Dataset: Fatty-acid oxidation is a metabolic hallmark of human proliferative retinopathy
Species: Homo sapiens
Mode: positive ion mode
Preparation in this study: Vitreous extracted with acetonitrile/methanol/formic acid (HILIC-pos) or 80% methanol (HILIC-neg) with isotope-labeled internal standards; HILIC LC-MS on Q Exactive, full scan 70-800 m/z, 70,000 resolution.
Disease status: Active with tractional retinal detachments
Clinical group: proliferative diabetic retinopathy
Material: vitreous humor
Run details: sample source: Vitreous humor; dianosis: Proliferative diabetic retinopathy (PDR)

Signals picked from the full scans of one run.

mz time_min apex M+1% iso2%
190.163 11.40 1.4e6 4 -
217.107 11.40 7.7e5 - -
114.091 11.42 7.5e5 - -
84.960 11.42 4.0e5 - -
125.986 11.43 1.5e6 - -
114.091 11.51 7.4e5 - -
84.960 11.60 3.9e5 - -
125.986 11.61 1.5e6 - -
144.982 11.65 6.9e5 - -
118.065 11.66 6.4e5 - -
149.023 11.66 6.3e5 - -
179.128 11.68 8.9e5 20 -
357.249 11.68 4.4e5 16 -
125.986 11.76 1.4e6 - -
149.023 11.77 6.0e5 - -
217.107 11.84 7.8e5 - -
149.023 11.84 6.5e5 - -
125.986 11.85 1.5e6 - -
184.073 11.85 4.2e5 - -
217.107 11.89 8.2e5 - -
114.091 12.03 7.1e5 - -
125.986 12.04 1.3e6 - -
118.065 12.05 6.6e5 - -
125.986 12.06 1.4e6 - -
149.023 12.06 6.6e5 - -
171.149 12.13 1.6e6 - -
214.084 12.18 1.4e5 - -
144.982 12.19 7.0e5 - -
125.986 12.25 1.4e6 - -
217.107 12.32 7.4e5 - -
141.000 12.34 1.0e6 - -
216.085 12.34 8.1e5 - -
204.134 12.35 3.1e5 - -
125.986 12.38 1.4e6 - -
141.959 12.38 9.8e5 - -
114.091 12.38 7.2e5 - -
100.076 12.38 4.1e5 - -
214.084 12.50 1.4e5 - -
141.959 12.53 1.1e6 - -
141.000 12.57 1.1e6 - -
149.023 12.57 6.5e5 - -
217.107 12.59 7.7e5 - -
125.986 12.60 1.3e6 - -
141.959 12.72 1.1e6 - -
114.091 12.73 7.1e5 - -
141.000 12.73 1.0e6 - -
216.085 12.73 8.0e5 - -
214.084 12.73 1.6e5 - -
149.023 12.74 6.4e5 - -
141.959 12.79 1.2e6 - -
84.960 12.79 3.9e5 - -
167.013 12.86 7.2e5 - -
125.986 12.87 1.3e6 - -
214.085 12.89 1.4e5 - -
141.959 12.98 1.3e6 - -
149.023 13.00 6.7e5 - -
84.960 13.07 3.9e5 - -
125.986 13.07 1.3e6 - -
141.959 13.10 1.3e6 - -
144.982 13.15 6.7e5 - -
141.000 13.18 1.1e6 - -
149.023 13.19 6.3e5 - -
141.959 13.20 1.4e6 - -
125.986 13.21 1.3e6 - -
171.149 13.22 1.5e6 - -
217.107 13.32 8.3e5 - -
114.091 13.32 7.6e5 - -
149.023 13.32 7.0e5 - -
118.065 13.32 6.7e5 - -
141.959 13.41 1.5e6 - -
84.960 13.41 3.4e5 - -
216.085 13.46 8.6e5 - -
217.107 13.50 7.8e5 - -
114.091 13.50 7.1e5 - -
141.959 13.51 1.6e6 - -
84.960 13.51 3.5e5 - -
149.023 13.65 6.7e5 - -
100.076 13.65 4.1e5 - -
84.960 13.66 3.4e5 - -
141.959 13.68 1.6e6 - -
141.000 13.68 1.1e6 - -
216.085 13.68 8.1e5 - -
141.959 13.72 1.6e6 - -
141.000 13.72 9.8e5 - -
217.107 13.72 7.2e5 - -
125.986 13.75 1.2e6 - -
163.133 13.76 4.8e5 - -
113.964 13.76 3.2e5 - -
125.986 13.82 1.2e6 - -
216.085 13.86 7.7e5 - -
144.982 13.86 7.2e5 - -
182.985 13.88 1.7e6 - -
114.091 13.88 7.0e5 - -
84.960 13.88 3.4e5 - -
214.086 13.89 4.4e5 - -
217.107 13.90 7.3e5 - -
125.986 13.92 1.3e6 - -
141.959 13.96 1.7e6 - -
171.149 13.97 1.5e6 - -
163.133 13.97 4.6e5 - -
